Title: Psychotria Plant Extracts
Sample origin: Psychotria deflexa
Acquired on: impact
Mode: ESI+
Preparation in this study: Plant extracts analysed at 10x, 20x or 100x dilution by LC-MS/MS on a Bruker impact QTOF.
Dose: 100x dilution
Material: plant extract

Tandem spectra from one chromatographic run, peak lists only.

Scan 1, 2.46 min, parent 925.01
247.94	2
321.93	2
341.94	3
433.94	3
451.95	2
453.95	2
543.97	3
545.96	4
565.97	4
566.95	2
567.98	2
655.99	2
675.98	2
677.97	11
678.96	3
790.00	11
790.99	3
921.76	3
921.84	2
922.01	100
922.86	2
923.01	38

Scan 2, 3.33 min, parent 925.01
107.54	2
229.92	3
319.94	3
321.93	6
340.93	3
342.92	2
433.93	3
453.95	6
454.95	3
455.93	3
463.32	2
523.97	2
543.96	3
545.96	5
565.97	4
602.96	2
655.97	3
677.97	12
789.99	12
791.00	6
791.99	2
808.01	4
876.12	2
892.22	2
922.01	100
922.77	2
923.01	52
925.02	4

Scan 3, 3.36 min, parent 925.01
237.94	2
250.91	3
256.96	4
321.93	2
411.94	2
429.94	2
433.94	3
453.95	3
454.94	3
543.97	2
564.03	2
565.97	7
566.96	3
633.03	2
657.97	4
677.98	10
678.97	3
769.99	2
790.00	15
791.00	4
920.93	2
922.01	100
923.01	55
923.43	2
925.03	2

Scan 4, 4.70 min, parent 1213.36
114.35	8
171.09	9
173.08	10
177.06	11
207.07	8
221.16	9
243.30	8
274.20	8
275.70	8
281.48	8
286.04	9
292.58	11
295.08	9
301.01	10
301.07	100
302.07	10
329.24	10
422.89	9
426.66	8
531.23	10
567.60	8
632.69	8
831.24	10
832.76	11
845.27	9
1066.99	10
1097.62	8
1122.84	9

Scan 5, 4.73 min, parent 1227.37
160.14	7
173.42	8
192.01	7
220.10	7
230.06	8
256.74	6
286.04	8
299.06	8
301.07	100
302.07	15
304.17	7
343.07	7
502.43	7
684.16	7
684.20	12
726.39	7
751.86	8
783.05	10
834.10	8
841.28	7
845.24	7
852.35	7
994.61	8
1025.18	8
1078.36	10
1096.98	7
1109.16	12
1111.10	9

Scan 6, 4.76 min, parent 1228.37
127.92	8
147.06	12
174.02	11
201.05	12
221.08	14
221.12	13
237.15	10
261.30	9
286.05	11
287.06	9
301.07	100
302.07	32
303.06	14
324.05	9
600.10	12
647.15	8
679.60	8
683.20	13
684.20	8
809.06	8
845.14	8
845.25	15
846.79	9
915.53	9
930.48	9
941.04	11
989.36	11
1002.36	8

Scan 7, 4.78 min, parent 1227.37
103.63	6
110.78	7
135.01	6
140.28	7
156.56	8
170.86	6
195.52	11
279.99	6
286.05	8
287.02	7
301.07	100
302.07	25
303.07	6
310.29	9
423.11	7
461.18	7
628.94	7
634.96	8
677.15	6
683.20	12
684.22	17
714.65	6
760.94	6
797.74	6
845.25	11
846.77	7
847.24	7
1096.99	8

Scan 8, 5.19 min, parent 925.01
150.06	3
171.19	2
180.16	2
229.92	3
233.17	2
234.87	2
246.10	2
256.97	2
257.98	2
299.83	2
299.94	3
308.84	2
320.92	2
321.93	3
322.22	3
453.95	3
454.94	4
545.95	3
565.96	5
571.98	3
655.98	3
657.96	3
677.97	13
678.98	2
789.99	12
790.99	5
922.01	100
923.02	41

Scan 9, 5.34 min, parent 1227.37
122.48	6
130.46	6
131.26	5
132.99	12
169.10	7
201.06	6
219.74	6
221.08	6
240.14	5
265.89	5
283.79	5
300.64	6
301.07	100
302.07	33
303.08	10
547.30	7
590.84	6
598.53	6
653.16	8
683.19	8
683.20	7
684.19	6
755.17	6
845.25	14
846.27	7
887.89	5
924.21	5
1100.02	6

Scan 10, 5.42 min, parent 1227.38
129.98	22
151.08	8
213.11	7
213.43	12
271.28	8
286.05	11
294.15	8
298.98	10
301.00	9
301.07	100
301.13	8
302.07	17
302.24	8
305.20	8
495.80	8
592.84	11
605.21	8
626.17	12
632.71	8
684.19	11
704.78	8
765.26	7
773.15	10
845.26	17
846.22	7
943.97	8
1114.86	9
1227.39	11

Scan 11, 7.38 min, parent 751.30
101.03	11
105.13	12
144.08	12
145.08	11
187.05	11
192.07	15
194.94	16
205.09	15
217.10	12
221.08	100
222.08	17
235.10	13
245.02	13
252.09	11
282.12	12
302.11	15
311.13	11
363.11	11
383.14	11
390.17	16
452.19	12
455.16	14
468.68	11
470.35	13
510.81	15
512.06	12
524.74	12
685.89	11

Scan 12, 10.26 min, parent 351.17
123.78	3
142.07	4
144.08	15
154.06	4
168.08	5
169.08	7
180.03	4
180.08	4
192.08	5
193.09	5
194.10	4
195.09	3
204.08	5
206.08	9
207.09	5
219.09	5
221.11	75
222.11	13
238.08	3
249.10	8
260.21	4
264.09	4
266.10	5
267.11	6
279.11	11
281.13	100
282.13	17
351.17	5

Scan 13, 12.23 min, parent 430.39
106.49	5
107.09	6
120.10	5
132.03	4
134.63	7
134.92	6
158.96	11
176.96	5
184.06	5
184.64	4
189.44	6
206.75	5
207.32	6
213.83	4
226.97	6
260.15	5
287.18	4
295.68	6
303.72	5
306.90	5
310.93	6
311.29	100
312.30	19
313.30	7
339.24	6
423.17	4
430.39	9

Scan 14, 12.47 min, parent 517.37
101.87	7
128.96	8
136.80	11
144.02	8
154.98	8
161.12	10
185.89	7
201.06	7
224.89	10
235.00	7
242.92	8
243.94	9
246.25	8
257.03	7
257.13	6
261.12	8
265.77	8
287.30	6
313.28	7
337.45	6
389.13	8
470.45	9
498.46	8
507.33	7
514.42	8
515.34	9
515.76	8
517.37	100

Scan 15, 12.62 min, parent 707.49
109.10	8
158.96	7
172.25	9
203.10	6
216.89	7
236.15	7
243.94	6
245.08	8
272.60	7
284.23	8
299.01	7
299.93	7
337.11	6
371.24	5
441.30	8
442.89	7
460.81	5
488.84	5
565.41	7
641.43	6
667.87	7
671.44	6
677.75	6
700.86	6
705.32	6
705.49	10
705.63	6
707.49	100

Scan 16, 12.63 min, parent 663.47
97.32	4
129.99	5
145.05	5
184.88	4
238.91	5
239.83	5
253.88	4
258.14	4
271.15	5
273.08	6
311.25	5
320.87	5
322.85	5
337.12	5
356.41	4
381.37	4
389.23	4
439.21	4
490.15	5
495.27	4
504.55	6
515.46	5
562.13	4
573.07	4
593.40	4
659.27	4
661.50	4
663.46	100

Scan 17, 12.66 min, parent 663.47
116.65	7
138.92	5
158.97	7
174.63	5
184.88	5
252.87	13
253.87	6
266.14	8
267.18	7
281.13	7
310.27	6
320.87	6
364.83	6
378.28	7
391.27	6
437.47	5
451.21	5
465.93	5
514.57	8
557.46	7
565.31	5
586.84	5
592.64	5
597.38	5
604.22	5
656.76	6
663.46	100
663.56	5

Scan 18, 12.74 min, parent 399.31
97.89	8
115.04	7
141.01	6
194.65	6
227.73	9
257.13	6
273.18	6
283.26	7
311.31	7
346.35	9
353.33	6
367.37	5
367.75	7
394.65	5
399.31	100
399.38	5

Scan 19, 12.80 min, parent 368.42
140.00	11
165.73	8
172.11	11
186.92	11
198.55	12
205.71	11
228.14	10
277.50	9
339.19	9
368.23	9
368.42	100
368.51	5

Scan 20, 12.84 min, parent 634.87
116.39	10
138.01	11
145.57	12
154.96	12
158.96	55
191.20	10
221.20	12
226.95	100
277.18	10
294.93	16
319.87	10
362.93	28
385.80	12
430.92	10
439.31	10
444.19	10
513.21	10
563.87	11
564.40	10
598.38	10
599.40	11
599.89	13
601.37	13
604.81	14
631.40	10
631.55	10
633.11	19
635.12	49

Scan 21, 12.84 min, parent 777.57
119.05	7
177.08	8
200.95	8
226.95	9
227.98	9
265.96	9
268.97	11
280.95	9
336.94	10
348.01	7
371.16	20
373.27	9
430.93	8
434.64	8
437.19	8
440.15	7
443.05	9
447.91	7
451.31	7
473.90	8
476.00	9
507.14	9
582.80	8
622.69	7
637.34	7
752.13	8
775.50	9
777.57	100

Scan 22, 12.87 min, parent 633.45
105.23	3
112.79	4
134.40	5
140.32	6
155.08	3
158.96	14
174.93	5
226.95	25
277.17	4
304.39	3
305.57	3
333.22	3
337.02	7
339.92	3
458.37	3
469.12	3
480.26	4
525.18	3
565.38	4
566.41	3
581.25	4
598.15	3
629.15	4
630.51	3
633.06	3
633.16	3
633.21	3
633.45	100

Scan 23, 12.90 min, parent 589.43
158.96	4
180.14	3
182.89	4
210.58	4
224.14	3
250.17	4
293.65	4
296.29	4
321.28	4
389.03	4
399.16	4
402.98	5
416.77	4
459.55	3
500.86	4
515.37	4
519.33	3
545.35	3
554.35	3
555.84	5
569.35	4
582.77	3
587.36	4
587.55	9
589.11	4
589.23	3
589.36	3
589.43	100

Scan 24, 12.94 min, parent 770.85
98.49	8
116.96	7
129.99	7
157.73	8
158.96	22
167.01	8
182.20	10
191.19	8
196.21	9
226.95	100
229.92	7
229.95	9
255.25	7
266.96	7
268.08	8
281.94	7
294.93	7
362.92	15
369.18	8
393.30	9
427.22	7
430.91	17
495.83	7
653.71	7
702.85	7
712.34	7
750.36	8
770.59	9

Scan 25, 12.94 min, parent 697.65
135.00	5
158.96	6
169.85	5
175.74	5
176.65	5
199.18	6
252.88	8
280.95	5
287.95	5
298.14	6
311.30	15
312.30	10
344.90	5
353.90	5
357.88	5
360.32	100
361.32	25
362.93	6
363.09	7
480.26	5
527.24	5
608.82	6
656.76	5
657.36	6
694.50	7
694.93	6
697.78	6
697.84	5

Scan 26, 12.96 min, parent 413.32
117.04	7
140.96	5
153.23	6
163.11	4
172.11	4
197.04	4
198.94	5
207.24	4
219.18	5
220.31	4
242.80	5
248.00	6
280.76	5
288.48	5
293.74	5
296.54	5
359.46	4
361.75	6
371.16	5
398.00	8
410.40	6
411.29	4
413.32	100

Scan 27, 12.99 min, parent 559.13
146.92	8
147.56	9
155.03	10
158.09	11
203.91	11
209.04	11
217.92	10
219.11	12
221.92	12
227.04	9
252.18	11
265.95	10
276.23	10
276.29	8
287.09	9
289.98	8
357.08	8
413.81	11
460.52	11
488.38	12
491.19	8
501.88	8
515.00	12
541.28	13
554.27	9
557.39	9
559.12	100
559.38	23

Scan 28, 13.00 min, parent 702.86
138.41	7
140.91	8
147.84	7
149.35	11
158.96	32
184.89	8
191.03	7
200.95	8
226.95	100
227.95	20
231.00	8
268.97	11
281.15	7
294.95	12
301.11	8
362.91	14
367.25	6
399.23	7
406.90	7
410.55	7
518.31	7
548.31	7
551.49	9
567.14	8
592.27	8
699.47	7
700.54	8
703.14	7

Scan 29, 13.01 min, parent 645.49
162.95	10
163.11	9
228.79	11
261.10	13
263.61	7
354.16	8
371.54	11
372.17	7
373.16	8
385.23	9
389.29	7
424.13	7
439.14	7
456.85	7
476.22	11
523.59	8
548.59	12
577.45	8
577.86	10
597.12	7
641.57	7
642.18	8
642.43	13
642.48	8
643.56	9
645.18	8
645.34	8
645.49	100

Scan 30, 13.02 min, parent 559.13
120.84	11
158.96	6
185.08	6
219.11	7
226.94	6
230.92	6
287.12	6
292.51	7
301.21	7
333.18	7
348.92	7
350.78	7
393.46	6
468.86	8
471.03	7
488.33	7
493.15	6
556.51	7
557.46	6
557.51	7
559.13	100
559.36	14
559.40	13
559.51	21

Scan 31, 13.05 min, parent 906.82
101.35	8
119.63	9
135.47	7
149.28	7
158.96	35
159.97	17
164.92	9
196.98	9
226.95	100
227.95	9
242.39	9
251.35	9
252.87	10
294.94	14
301.21	9
315.17	8
329.24	10
330.23	8
361.24	8
362.92	31
363.28	8
375.20	7
425.87	8
430.92	15
520.48	10
575.44	10
583.39	8
634.88	8

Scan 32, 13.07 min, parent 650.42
158.97	10
183.78	10
201.96	9
226.94	24
255.23	8
264.46	8
265.97	11
276.84	9
294.88	8
331.73	9
342.18	9
362.85	9
362.94	10
487.77	10
507.49	8
517.24	8
524.83	10
583.95	10
606.36	9
606.88	9
607.37	9
614.39	9
634.86	9
647.47	75
648.42	8
648.47	54
650.34	12
650.42	100

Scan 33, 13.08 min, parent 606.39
113.51	4
132.00	4
158.97	5
171.10	4
197.97	5
217.23	4
239.09	5
264.26	4
265.96	8
297.12	4
311.09	4
323.16	5
329.23	7
330.98	5
404.89	4
436.88	4
437.19	4
467.18	5
547.40	4
553.42	5
570.34	4
585.28	4
603.44	24
604.38	5
604.39	5
604.45	21
606.05	7
606.40	100

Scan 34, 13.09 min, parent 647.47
128.78	6
129.98	9
136.97	7
180.81	6
184.89	6
200.96	6
221.15	7
233.07	6
239.96	6
265.97	6
289.20	7
301.21	12
301.80	7
302.21	13
349.27	6
372.18	7
418.32	7
425.84	6
535.26	6
576.03	7
600.52	7
601.44	7
613.90	8
616.44	6
642.60	6
645.49	7
645.60	7
647.47	100

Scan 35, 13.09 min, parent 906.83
130.15	11
139.36	14
141.22	8
158.96	19
196.59	10
226.95	100
227.00	12
251.96	8
255.27	12
283.27	13
312.65	9
362.92	46
430.91	27
437.18	17
498.90	10
519.19	9
553.39	8
565.16	10
566.89	11
589.55	9
620.31	10
628.40	11
634.81	9
655.62	9
771.46	9
835.08	9
874.57	9
903.54	12

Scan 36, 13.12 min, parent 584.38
128.94	10
140.08	11
158.96	14
188.93	12
226.95	18
242.93	6
252.88	11
274.12	12
279.96	9
282.27	8
283.27	9
296.34	13
301.22	18
329.24	8
397.27	8
431.19	10
438.19	9
439.78	8
457.75	10
469.94	9
517.31	10
547.85	10
582.37	8
582.51	8
584.15	11
584.26	8
584.38	100
584.58	11

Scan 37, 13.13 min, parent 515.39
116.06	4
122.10	5
125.22	5
165.77	4
172.12	4
197.60	4
201.44	4
206.09	4
226.09	4
245.11	3
282.98	4
343.87	4
362.37	4
364.95	3
438.11	4
443.56	3
457.53	4
461.62	4
465.21	3
471.68	4
477.86	4
478.03	4
480.50	4
498.07	4
499.38	4
513.41	25
515.31	4
515.39	100

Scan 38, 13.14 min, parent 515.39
122.10	4
128.95	4
131.02	3
154.74	3
199.10	3
205.57	4
215.79	3
301.22	3
337.22	4
342.06	5
347.17	3
350.67	3
396.63	3
415.25	3
428.22	3
433.33	3
441.51	3
450.73	4
453.76	3
455.39	4
459.27	4
477.16	3
509.47	3
513.41	8
515.23	3
515.39	100

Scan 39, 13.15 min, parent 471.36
118.80	3
129.99	4
142.54	4
147.16	3
164.47	2
171.01	3
196.97	3
201.01	3
221.75	4
223.26	3
226.80	2
227.16	3
232.21	3
244.29	3
255.59	3
299.10	3
303.29	4
338.20	3
352.16	3
366.30	3
413.20	2
431.98	3
436.76	4
442.12	3
456.26	3
469.39	15
469.67	3
471.37	100

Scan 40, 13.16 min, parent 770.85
103.46	10
121.00	12
142.92	12
145.41	9
146.43	10
158.97	56
160.96	13
184.12	12
203.73	10
226.95	100
242.92	9
265.96	9
272.73	9
294.94	20
344.86	11
357.13	9
362.85	11
362.92	13
406.88	10
418.87	11
430.92	13
464.18	10
467.35	10
488.81	9
700.22	10
746.17	10
753.98	14
768.85	10

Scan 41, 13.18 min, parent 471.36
116.05	8
129.99	12
158.96	10
172.11	10
197.97	7
198.03	10
226.79	11
289.31	8
360.36	12
399.28	7
402.97	8
404.90	8
405.17	9
455.34	7
468.45	9
469.31	10
469.39	34
471.25	8
471.37	100

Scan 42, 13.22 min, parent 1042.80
112.85	10
142.49	10
146.03	9
158.96	16
218.92	10
226.76	10
226.95	100
227.96	10
228.44	11
294.94	18
315.22	9
321.16	10
334.45	12
362.92	35
364.93	10
387.30	9
430.92	38
431.92	26
437.19	12
473.16	10
473.64	9
498.90	17
610.75	9
640.30	9
642.15	10
664.86	9
685.44	10
746.90	9

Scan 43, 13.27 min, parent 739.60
97.42	10
128.95	11
129.99	18
143.93	9
148.57	9
153.01	10
158.96	17
169.08	8
221.39	8
226.95	42
227.96	12
231.74	9
243.95	12
265.96	26
301.23	8
330.25	8
362.93	9
378.90	8
381.30	100
382.30	23
383.31	19
385.17	15
401.25	10
418.94	10
461.33	9
737.72	11
739.46	9
739.66	15

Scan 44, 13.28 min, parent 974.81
126.71	10
143.47	8
158.96	24
162.70	11
187.83	7
200.95	8
203.07	10
205.04	8
226.95	100
227.96	8
239.87	7
265.97	7
292.71	8
294.94	13
335.06	7
362.25	8
362.93	34
363.94	16
391.02	8
406.96	9
420.88	7
430.91	19
456.84	7
498.90	9
616.58	8
641.88	10
700.50	7
769.56	7

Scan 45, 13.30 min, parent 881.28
107.27	8
116.05	34
128.14	16
144.38	7
151.93	7
172.11	18
173.12	10
174.10	7
200.95	10
226.95	45
242.93	10
264.23	11
265.96	10
286.03	16
327.96	8
336.93	10
362.92	9
386.19	7
405.83	8
430.92	9
471.10	100
472.10	29
473.10	40
474.10	9
475.09	25
537.90	7
719.84	14
881.61	13

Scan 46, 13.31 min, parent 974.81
127.77	7
129.99	8
132.21	8
158.96	17
182.41	7
192.11	11
205.04	8
226.95	100
227.95	8
265.97	9
281.92	9
294.94	18
304.71	7
353.24	7
362.93	47
363.93	8
409.16	7
430.91	30
470.29	7
495.84	7
498.91	13
499.88	12
559.52	9
566.90	9
570.86	8
770.89	7
838.78	11
974.58	7

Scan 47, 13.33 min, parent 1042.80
135.39	11
151.67	8
158.96	35
211.85	9
216.65	9
216.92	10
226.95	100
228.96	11
242.92	9
256.98	8
265.98	8
294.94	9
320.86	8
362.92	53
363.91	14
364.94	9
381.28	9
430.90	40
431.91	9
498.90	19
566.89	16
566.94	9
624.41	9
634.89	10
702.87	19
727.51	9
838.84	9
948.83	10

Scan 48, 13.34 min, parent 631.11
102.74	13
129.92	19
158.96	53
162.52	13
184.89	15
225.04	17
226.95	100
227.36	12
266.99	19
284.06	12
305.45	14
356.06	13
362.93	21
363.86	16
408.34	15
457.93	12
488.51	13
535.58	14
544.51	13
549.18	15
549.91	14
586.55	12
591.92	17
628.07	12
629.08	13
629.40	12
630.84	16
631.44	25

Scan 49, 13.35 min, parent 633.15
97.38	3
120.04	3
121.44	3
158.96	32
159.97	3
213.02	3
226.89	4
226.95	42
236.73	3
283.06	3
308.26	3
339.89	4
358.15	3
362.91	3
363.92	3
366.88	3
390.53	3
408.96	3
409.77	3
457.32	3
500.58	3
502.85	3
535.69	3
554.15	3
596.90	3
631.18	4
631.43	4
633.15	100

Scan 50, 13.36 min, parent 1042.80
133.86	9
135.03	9
158.96	23
226.95	100
227.95	19
227.98	15
265.96	9
279.12	10
294.94	18
336.93	10
344.98	9
362.93	69
363.92	9
380.20	9
381.19	9
390.89	9
430.74	10
430.91	50
497.37	12
498.90	12
550.38	10
566.89	12
634.77	10
702.86	19
770.87	10
905.08	9
960.22	9
973.75	14

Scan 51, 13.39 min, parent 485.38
97.23	7
163.03	6
171.65	8
181.02	8
192.10	6
206.83	10
227.85	7
229.14	6
253.08	5
280.94	5
315.18	7
329.25	7
338.55	6
408.60	6
411.32	6
412.08	6
455.34	7
485.22	9
485.32	6
485.38	100
